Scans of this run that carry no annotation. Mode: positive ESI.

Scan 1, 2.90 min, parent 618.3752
Ion m/z;INTENSITY
105.0675;28
107.0871;28
160.0940;51
181.0830;36
248.1370;29
267.9460;27
292.1751;67
306.1932;30
336.1994;40
393.9691;28
425.2523;37
427.1346;30
455.9818;35
476.0064;36
501.2054;27
540.0053;84
558.0126;29
618.3741;100

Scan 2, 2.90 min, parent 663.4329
Ion m/z;INTENSITY
93.0717;9
204.1155;9
250.9231;9
292.1821;15
293.1845;9
336.1996;30
352.2349;10
393.9727;13
394.1746;10
425.2922;11
512.3136;11
572.8674;9
590.3724;11
591.3746;10
618.3685;39
620.3993;11
622.0305;100
663.4294;14

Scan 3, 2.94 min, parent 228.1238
Ion m/z;INTENSITY
163.1124;10
163.9414;11
193.0896;8
211.0217;10
211.1330;10
228.1199;100

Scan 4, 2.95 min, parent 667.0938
Ion m/z;INTENSITY
164.9603;5
212.9081;5
219.1440;5
224.0982;5
307.1748;5
395.9623;5
413.9626;7
479.2645;5
539.9988;10
558.0355;6
613.3304;12
619.3801;5
622.0305;100
623.0298;13
624.0311;8
630.2742;6
658.6718;8
665.5630;9

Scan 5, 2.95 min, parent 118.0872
Ion m/z;INTENSITY
117.5322;21
118.0867;100
118.3466;4

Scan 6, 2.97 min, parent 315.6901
Ion m/z;INTENSITY
85.1027;47
132.0737;61
133.0903;53
151.1177;53
161.0610;100
173.0804;46
177.1140;66
188.1097;44
198.1299;81
211.2315;54
220.0285;48
230.8922;51
235.1694;41
237.2217;72
268.0953;43
289.0617;88
307.1731;44
311.9100;43

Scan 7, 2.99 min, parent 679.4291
Ion m/z;INTENSITY
110.0767;22
204.1229;19
215.1428;24
230.1098;25
336.1566;30
350.2202;23
380.2216;53
425.2621;23
468.2662;25
469.3160;33
512.8254;24
572.1968;23
613.3455;23
621.0776;20
625.3232;27
634.5356;28
662.3867;100
668.3258;25

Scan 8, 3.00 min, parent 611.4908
Ion m/z;INTENSITY
159.1148;4
209.1634;5
226.1922;4
228.1316;5
322.2464;4
323.2572;3
435.3304;4
452.3543;4
458.9840;3
513.6071;3
548.4254;14
549.4166;4
566.4257;100
567.4274;36
568.4298;6
591.3615;5
592.3555;3
609.3871;5

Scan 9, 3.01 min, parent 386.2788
Ion m/z;INTENSITY
89.0876;17
90.0580;13
102.0973;15
147.1069;18
205.1104;10
205.1440;16
215.1298;9
221.0440;11
254.1603;11
263.1453;10
291.1084;12
308.2030;16
336.2004;17
349.2043;14
362.2291;10
369.2480;100
370.2504;32
379.7061;15

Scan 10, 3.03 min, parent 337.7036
Ion m/z;INTENSITY
89.0602;58
188.1030;76
188.9838;55
218.1002;55
219.1376;72
221.1480;55
227.0572;73
232.1251;100
233.0507;34
249.1183;71
253.2883;78
264.1703;40
272.8776;52
297.0709;87
307.1933;48
315.1382;75
318.1959;98
336.1597;53

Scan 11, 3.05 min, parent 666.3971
Ion m/z;INTENSITY
103.0403;16
147.0655;6
160.0671;11
175.0995;6
177.1142;9
178.1025;6
185.1249;7
191.0900;6
226.9803;7
271.0940;7
432.2920;6
438.9842;6
475.9855;11
558.0648;8
622.0314;100
623.0236;16
649.3630;27
650.3785;6

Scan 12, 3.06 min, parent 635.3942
Ion m/z;INTENSITY
125.0628;21
177.0768;18
262.1631;22
283.1764;20
293.1767;20
338.2136;29
380.7407;26
382.2413;26
407.8090;19
440.2820;18
457.5023;28
569.4056;19
617.3433;17
619.3589;100
620.0841;17
620.3696;30
621.3867;19
635.3856;46

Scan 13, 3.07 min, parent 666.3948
Ion m/z;INTENSITY
89.0593;5
103.0398;17
147.0627;8
177.1034;7
231.9132;5
394.0139;5
413.9758;17
455.9864;8
540.0314;6
591.8049;6
601.1512;5
619.3666;6
622.0314;100
623.0294;17
624.0432;5
649.3607;17
664.4201;15
666.3908;86

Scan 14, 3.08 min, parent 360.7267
Ion m/z;INTENSITY
89.0621;100
114.0896;21
133.0874;20
166.0915;46
172.1147;25
177.1130;37
179.1362;28
210.1196;19
232.1110;22
262.1667;37
285.1516;19
306.1931;50
306.2278;16
327.1521;17
350.2225;31
351.2024;59
351.7115;21
359.1797;93

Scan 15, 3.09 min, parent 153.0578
Ion m/z;INTENSITY
99.9496;25
109.0654;18
121.0277;100

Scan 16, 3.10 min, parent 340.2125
Ion m/z;INTENSITY
89.0615;50
103.0720;13
131.0671;21
131.9247;7
133.0876;100
134.0878;17
164.1095;22
177.1130;57
178.1169;18
235.1140;20
259.1296;11
262.1090;11
277.8540;12
285.2730;10
294.7934;17
318.1932;12
327.0936;14
338.2348;11

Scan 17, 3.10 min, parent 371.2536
Ion m/z;INTENSITY
89.0591;35
89.0733;43
133.0876;100
177.1131;45
199.0962;47
228.1867;31
229.1945;47
259.1678;29
262.1698;22
271.1494;25
306.0529;27
309.1829;32
311.2220;22
335.0540;31
340.9703;31
346.0358;35
350.2207;24
369.1960;32

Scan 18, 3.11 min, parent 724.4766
Ion m/z;INTENSITY
133.0875;39
154.0939;19
185.0935;20
203.1117;19
213.1176;11
246.9113;10
248.1423;15
266.1002;18
377.0346;13
383.7192;15
408.0846;20
417.0706;13
504.1571;14
633.8804;15
639.3116;13
679.4118;14
679.7303;11
724.4739;100

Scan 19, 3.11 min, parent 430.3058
Ion m/z;INTENSITY
89.0670;18
110.9710;17
133.0833;20
145.0858;34
220.1537;15
221.1396;19
228.1165;24
229.1515;16
255.0871;28
276.0761;16
293.1987;20
305.1441;22
368.3061;23
396.2120;15
401.1832;23
413.2699;100
414.2935;20
415.2955;20

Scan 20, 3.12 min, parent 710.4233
Ion m/z;INTENSITY
87.0943;8
103.0403;6
117.0885;8
131.0726;6
133.0859;13
237.0647;5
295.1087;5
369.7518;5
408.9481;6
459.2940;7
541.0654;5
558.7026;5
617.2855;7
665.4289;7
679.3597;6
693.4035;6
695.3361;7
710.4171;100

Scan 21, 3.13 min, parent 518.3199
Ion m/z;INTENSITY
87.0397;47
133.0875;100
142.9367;43
177.1062;38
257.1368;44
305.0265;41
309.0618;59
369.1551;37
378.0836;41
435.1611;39
452.1109;36
462.2404;52
466.1131;35
479.6516;50
501.2996;55
503.2993;87
510.2846;39
515.9040;44

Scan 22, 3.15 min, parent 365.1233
Ion m/z;INTENSITY
80.9458;6
87.0484;7
89.0621;7
133.0855;13
145.0530;7
177.1109;11
199.1337;6
217.1035;6
222.1464;7
235.0993;5
257.1171;6
267.0447;7
300.8342;5
303.1348;6
318.9267;4
347.3106;11
363.2321;6
365.1212;100

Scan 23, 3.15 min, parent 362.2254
Ion m/z;INTENSITY
89.0596;80
133.0845;100
134.0893;24
155.0990;14
177.1122;66
193.0517;54
194.0550;12
199.1264;15
220.1388;17
221.1398;26
222.1432;11
237.0764;11
265.1693;13
326.1351;12
343.1167;9
344.1375;13
345.1709;10
353.2115;12

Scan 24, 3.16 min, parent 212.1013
Ion m/z;INTENSITY
98.9815;51
99.0001;54
114.9610;43
125.9923;100
167.0971;45

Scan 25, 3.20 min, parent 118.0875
Ion m/z;INTENSITY
101.8199;5
106.5203;5
118.0863;100

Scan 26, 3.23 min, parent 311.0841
Ion m/z;INTENSITY
85.1072;8
170.0568;24
187.1144;8
197.2240;20
218.0217;51
227.0577;16
231.0882;7
236.0279;10
267.1541;10
268.7621;2
291.3088;6
293.1862;4
309.1676;7
309.1993;4
309.2699;7
311.0822;100

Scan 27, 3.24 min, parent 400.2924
Ion m/z;INTENSITY
87.0463;28
89.0626;14
102.0697;16
103.0344;17
117.0914;26
133.0839;25
147.0987;23
161.1172;19
177.1164;39
191.1282;23
221.1428;22
228.1203;17
310.1957;16
382.1961;13
383.2678;100
384.2602;15
385.2412;19
398.2599;20

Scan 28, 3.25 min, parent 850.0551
Ion m/z;INTENSITY
212.0264;8
212.9176;8
248.9172;9
320.1447;9
328.8556;10
337.9519;10
437.1372;8
491.7665;14
523.9440;8
653.1082;11
653.8145;7
655.9753;14
675.9723;25
782.3530;9
798.8806;9
808.0116;100
808.9870;18
809.1358;9

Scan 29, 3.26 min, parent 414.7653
Ion m/z;INTENSITY
89.0612;85
117.0549;17
133.0860;100
161.0789;15
177.1143;64
178.1167;36
208.1345;17
221.1367;38
228.1322;14
243.1564;42
265.1617;16
384.2487;15
397.2398;42
406.2439;30
406.2928;14
406.7481;29
407.7618;15
413.1997;18

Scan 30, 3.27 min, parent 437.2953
Ion m/z;INTENSITY
89.0571;84
133.0891;63
133.1187;36
141.9551;81
177.1088;84
199.0744;48
226.1230;100
261.1079;70
264.0779;88
275.0031;63
295.9485;43
309.1666;92
349.2139;40
377.2126;62
401.1685;52
428.2204;25
430.7708;88
435.1849;39

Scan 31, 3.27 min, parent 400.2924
Ion m/z;INTENSITY
103.0801;42
147.1118;21
161.1167;48
165.0893;28
169.0235;22
205.1449;18
249.1800;23
259.1308;18
274.0108;30
307.2120;20
309.1022;20
309.1919;19
321.0893;19
356.2562;18
364.2450;20
383.2625;100
384.2617;42
400.2918;43

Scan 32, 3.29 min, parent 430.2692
Ion m/z;INTENSITY
103.0749;36
133.0875;100
177.1103;37
178.1117;14
195.1340;13
221.1402;29
222.1424;14
260.0589;15
264.0780;13
332.1161;21
343.1751;14
349.1804;17
361.2066;18
398.1071;20
413.1803;15
413.2351;16
421.7563;25
424.7337;14

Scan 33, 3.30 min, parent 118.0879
Ion m/z;INTENSITY
105.9851;3
118.0876;100

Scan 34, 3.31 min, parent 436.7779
Ion m/z;INTENSITY
89.0605;23
133.0658;12
133.0858;100
176.0957;13
177.1136;74
178.1165;21
198.1268;11
199.1254;13
221.1378;24
239.1237;14
243.1554;14
251.1520;13
263.1781;14
284.0302;12
307.1775;11
353.2168;16
415.2548;14
428.7576;22

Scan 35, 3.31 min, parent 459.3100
Ion m/z;INTENSITY
89.0594;53
134.0894;48
175.0944;100
195.0957;37
219.1293;58
221.1415;54
233.0798;68
277.0782;44
320.1180;55
372.9691;45
375.1976;45
381.0236;41
406.0701;51
439.1294;38
439.7015;40
441.2582;55
450.2524;63
451.9023;45

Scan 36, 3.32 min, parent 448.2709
Ion m/z;INTENSITY
87.0462;17
89.0569;22
103.0340;16
113.0580;16
133.0871;100
134.0919;23
144.1816;59
149.1057;20
177.1173;23
178.1151;14
183.1208;15
254.1445;19
327.2109;14
402.2275;14
417.2396;17
424.1815;15
437.7509;23
439.2624;16

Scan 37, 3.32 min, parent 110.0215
Ion m/z;INTENSITY
89.5086;38
98.5130;76
99.0145;17
110.0211;100

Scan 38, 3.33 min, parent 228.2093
Ion m/z;INTENSITY
114.9708;41
118.9366;14
147.0407;28
157.0827;20
163.9472;33
183.1483;100
186.9587;77
204.9762;25
211.1061;31

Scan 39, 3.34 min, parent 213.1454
Ion m/z;INTENSITY
131.9720;15
156.1404;16
164.9831;14
179.0997;19
191.1500;19
195.1096;14
195.1371;38
195.1825;6
197.1174;20
213.1438;100

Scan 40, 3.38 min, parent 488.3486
Ion m/z;INTENSITY
87.0436;9
89.0631;21
131.0704;28
133.0854;100
134.0910;15
145.0895;10
161.1170;12
177.1150;40
221.1435;22
338.7975;11
367.1646;9
391.2302;11
428.9414;10
471.3141;42
472.2992;23
472.7844;15
480.7985;69
481.3040;37

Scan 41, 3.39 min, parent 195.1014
Ion m/z;INTENSITY
120.0871;17
178.0859;20
195.1032;100

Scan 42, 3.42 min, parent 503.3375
Ion m/z;INTENSITY
133.0843;48
134.0849;25
177.1066;49
191.1289;29
205.1408;26
215.0487;23
235.1547;24
239.1537;31
255.1524;24
352.2020;32
375.2133;28
450.2760;31
456.8911;23
483.7393;22
484.4351;35
488.2687;22
501.2583;100
501.7549;45

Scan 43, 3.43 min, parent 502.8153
Ion m/z;INTENSITY
89.0635;56
103.0465;12
133.0874;100
134.0896;23
175.0947;15
177.1125;59
178.1170;12
199.1248;10
221.1360;24
265.1585;16
276.1525;12
287.1718;16
353.2195;24
458.7715;10
494.3027;11
494.4914;16
494.8283;16
501.2641;24

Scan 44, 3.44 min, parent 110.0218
Ion m/z;INTENSITY
89.5108;37
98.5126;100
110.0223;26

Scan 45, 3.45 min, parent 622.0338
Ion m/z;INTENSITY
157.0803;4
229.9239;4
289.9390;2
290.9182;2
311.0811;48
311.9476;3
312.0803;6
332.9623;4
351.9597;3
373.9662;3
393.9642;4
413.9803;3
475.9961;6
477.9980;3
540.0003;5
558.0108;4
620.3010;3
622.0288;100

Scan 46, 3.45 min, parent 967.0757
Ion m/z;INTENSITY
229.9220;7
248.9104;6
299.9317;7
311.0793;10
315.1231;6
321.9455;11
333.0608;23
442.2627;7
523.2447;7
544.8108;10
556.9943;6
565.9594;11
590.1247;7
657.1332;7
799.1628;7
922.0145;100
922.2584;8
923.0109;26

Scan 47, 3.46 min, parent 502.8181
Ion m/z;INTENSITY
103.0393;82
103.0778;31
133.0858;100
162.0774;31
177.0993;35
188.1019;31
191.0909;42
219.1212;95
224.0252;44
232.1249;32
317.6865;37
458.7845;30
461.9630;35
467.9565;46
484.1395;32
485.3076;38
488.3203;33
494.8075;33

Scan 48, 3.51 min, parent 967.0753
Ion m/z;INTENSITY
207.1209;3
228.1257;4
321.9361;3
322.9240;3
329.9865;3
333.0670;3
339.9312;2
545.9608;3
565.9556;3
677.9842;12
678.9719;3
789.9942;9
790.9995;3
896.8729;4
922.0137;100
922.1829;6
923.0153;27
924.0098;6

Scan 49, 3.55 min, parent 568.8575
Ion m/z;INTENSITY
89.0605;76
90.0647;23
132.0767;15
133.0861;100
155.0992;15
175.1056;25
177.1134;66
177.1573;15
178.1125;18
184.0753;14
243.1543;16
318.7101;18
371.2317;15
397.2374;14
484.9635;14
565.8062;15
567.3010;20
568.8506;41

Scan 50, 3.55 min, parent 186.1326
Ion m/z;INTENSITY
101.9405;15
114.9812;12
115.0560;6
122.1031;10
124.0784;14
127.0898;23
134.9146;4
145.1055;36
145.9287;11
163.1143;62
163.1352;33
163.8228;7
164.1134;15
172.0218;8
181.1253;13
181.9504;10
186.1290;100

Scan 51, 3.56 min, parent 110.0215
Ion m/z;INTENSITY
87.0050;33
90.0069;16
99.0121;35
106.9662;18
110.0231;100

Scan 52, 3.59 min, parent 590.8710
Ion m/z;INTENSITY
89.0593;20
103.0411;67
133.0874;100
177.1093;38
192.0946;24
212.1214;34
221.1377;51
245.1254;18
267.1464;19
291.1792;26
322.1744;19
377.1965;23
378.2189;19
389.1880;20
488.9839;19
568.9936;20
574.3484;25
589.3022;30

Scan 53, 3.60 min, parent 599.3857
Ion m/z;INTENSITY
89.0771;19
90.0594;25
111.0755;25
133.0881;37
134.0925;24
135.1309;18
177.1122;82
191.0965;20
239.1197;24
263.1438;18
296.6991;24
300.1935;21
362.2329;21
394.1555;22
590.8638;100
591.3862;22
593.3831;22
596.3398;22

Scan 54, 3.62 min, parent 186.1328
Ion m/z;INTENSITY
79.0243;29
101.9376;31
107.9519;21
121.0605;30
127.0956;5
145.1081;51
158.1066;30
163.1133;100
164.1209;46
175.8622;27
181.1286;28
186.1308;29

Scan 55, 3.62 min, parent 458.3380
Ion m/z;INTENSITY
133.0922;33
177.1160;30
191.1305;42
205.1464;29
209.0498;27
251.1426;29
259.1145;40
264.1891;38
297.0653;27
307.1754;25
307.2001;24
357.1386;35
357.1693;28
441.3156;100
442.3202;48
442.3506;35
455.3522;25
456.3683;26

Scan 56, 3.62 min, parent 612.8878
Ion m/z;INTENSITY
89.0606;77
117.0919;28
133.0912;100
134.0708;33
175.0970;30
181.0789;23
218.1288;25
219.0610;25
228.1332;25
274.1852;34
280.1716;27
282.1985;27
283.1684;24
388.2679;28
441.2601;24
485.2891;39
514.1991;25
565.1800;24

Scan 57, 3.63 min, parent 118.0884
Ion m/z;INTENSITY
117.9908;14
118.0861;100
118.1209;14
118.1669;2

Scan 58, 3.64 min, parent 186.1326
Ion m/z;INTENSITY
75.0280;9
127.0905;19
128.0892;9
140.0700;14
140.9937;11
145.1051;21
145.9337;12
163.1158;43
163.1633;9
164.1198;9
182.1308;11
186.1334;100

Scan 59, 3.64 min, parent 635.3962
Ion m/z;INTENSITY
89.0584;46
133.0867;100
134.0991;37
161.1159;34
175.0971;38
177.1125;51
193.0508;73
221.1438;51
223.1412;36
232.1340;34
238.1709;38
287.1850;36
292.0720;35
353.2251;32
433.2116;39
514.2023;32
633.3386;56
635.4044;47

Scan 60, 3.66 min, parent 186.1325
Ion m/z;INTENSITY
83.0864;10
97.0667;9
117.9342;7
121.0685;7
127.0958;13
133.9710;6
139.9931;8
143.0881;7
145.1079;12
159.1077;7
161.9682;7
163.1141;100
164.0996;4
164.1227;7
167.1078;7
179.9777;10
181.9485;7
186.1319;96

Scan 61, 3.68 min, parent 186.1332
Ion m/z;INTENSITY
101.9410;8
121.0272;9
127.0967;23
128.9520;6
143.9405;10
145.1061;45
145.9281;8
146.9675;14
163.0064;11
163.1157;82
163.9441;10
164.1169;24
166.9792;4
167.1102;12
167.1682;8
169.1245;10
169.9794;9
186.1318;100

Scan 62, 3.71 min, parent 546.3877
Ion m/z;INTENSITY
89.0635;7
133.0915;11
147.0992;10
160.1045;8
175.1024;7
191.1288;9
205.1387;8
219.1594;9
229.9190;7
304.1251;8
351.2268;10
417.2253;8
529.3606;27
530.3622;20
533.3015;9
538.4861;8
544.3809;14
546.3846;100

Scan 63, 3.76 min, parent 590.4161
Ion m/z;INTENSITY
89.0595;54
178.1155;20
191.1297;53
205.1445;33
219.1218;28
234.1285;23
251.1470;24
304.1608;21
351.0491;28
383.2117;23
410.2312;22
521.3041;26
546.8345;22
573.3802;28
580.8342;22
588.3093;26
588.3616;26
590.4155;100

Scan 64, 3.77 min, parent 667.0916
Ion m/z;INTENSITY
164.9606;7
193.0473;6
229.9130;6
245.9634;9
313.1482;6
330.9951;6
332.1923;7
347.2204;6
351.9653;6
413.8605;6
475.9940;8
495.9996;8
540.0089;11
565.0579;6
620.8539;6
621.9160;7
622.0249;100
623.0336;15

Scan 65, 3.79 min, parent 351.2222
Ion m/z;INTENSITY
147.0803;30
188.1523;26
245.1547;26
249.1967;29
266.1271;26
275.1618;86
276.1679;51
277.1551;40
287.1624;34
289.1949;35
291.1501;35
297.1794;28
303.1938;40
315.1972;47
316.0340;35
333.2021;100
333.2841;30
334.2081;60

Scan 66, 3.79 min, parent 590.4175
Ion m/z;INTENSITY
133.0842;39
163.0568;19
242.0813;19
249.0397;20
263.1873;21
324.9356;30
334.8696;24
373.1917;20
389.1895;18
403.2114;20
408.2059;29
442.1479;33
480.1305;20
525.6174;25
573.3678;34
577.2999;22
588.3915;22
590.4172;100

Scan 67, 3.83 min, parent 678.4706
Ion m/z;INTENSITY
117.0498;26
140.0650;29
177.1178;24
201.1183;24
205.1440;21
260.0536;20
295.0967;24
331.1419;20
337.1246;19
339.1307;18
355.2319;24
359.0597;19
387.1709;18
393.1688;18
618.2462;19
661.4376;29
676.4669;19
678.4681;100

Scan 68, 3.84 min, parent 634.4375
Ion m/z;INTENSITY
89.0692;33
103.0419;22
136.0772;32
191.1309;22
249.1428;31
261.1324;34
263.1840;37
265.1436;29
339.1107;41
341.0478;21
342.0398;23
357.6952;29
419.1023;25
454.2815;20
468.1764;21
586.0059;23
586.3007;20
634.4399;100

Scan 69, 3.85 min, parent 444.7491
Ion m/z;INTENSITY
87.0468;25
99.0412;25
102.0674;26
155.0999;29
168.1072;26
193.0524;100
194.0498;27
208.7945;25
237.0779;39
237.1144;27
243.1870;35
302.0414;29
329.2046;25
347.0862;27
394.1841;26
401.1653;25
425.2740;32
442.2805;25

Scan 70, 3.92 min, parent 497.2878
Ion m/z;INTENSITY
148.1066;24
149.1205;18
184.1329;18
193.0511;45
194.0576;37
209.1073;19
235.8303;21
237.0748;100
241.1427;19
249.1730;24
269.0836;20
289.2224;28
315.1532;23
344.1403;22
346.7165;20
367.1692;26
434.0190;28
495.2238;20

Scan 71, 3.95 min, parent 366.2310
Ion m/z;INTENSITY
131.0841;34
167.1040;43
175.1118;43
186.1107;32
219.1370;32
220.1104;31
228.1475;23
261.1915;26
270.1253;23
273.1946;31
275.1672;33
303.1765;24
303.2081;30
307.2600;38
331.2023;30
346.1830;26
347.2231;26
348.2140;100

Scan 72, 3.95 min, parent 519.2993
Ion m/z;INTENSITY
103.0420;19
193.0482;100
194.0515;25
237.0774;75
276.1292;22
281.1098;25
293.1680;20
457.1200;19
479.7593;25
483.2165;20
498.3181;20
499.3451;20
500.3560;22
510.7784;26
511.2828;35
511.8225;21
516.3758;22
519.3010;28

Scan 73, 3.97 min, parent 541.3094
Ion m/z;INTENSITY
103.0745;34
124.0791;16
161.1151;16
176.0972;20
177.1169;20
193.0522;100
194.0539;30
235.1646;19
237.0751;97
250.1755;17
275.9423;19
281.0910;16
296.6920;19
387.9855;18
436.0667;18
438.2060;16
525.2775;19
532.7998;20

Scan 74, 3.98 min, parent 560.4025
Ion m/z;INTENSITY
87.0444;45
101.0594;25
131.0691;24
134.0898;28
147.0954;35
161.1222;37
164.1022;32
175.1006;48
193.0493;49
237.0664;24
259.2119;31
282.1396;26
349.1907;31
375.2055;28
465.2229;23
525.2836;25
558.3879;33
560.4045;100

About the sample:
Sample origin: Homo sapiens
Acquired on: maXis
Preparation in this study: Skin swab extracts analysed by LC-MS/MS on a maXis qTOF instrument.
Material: skin swab extract
Study: skin swabs
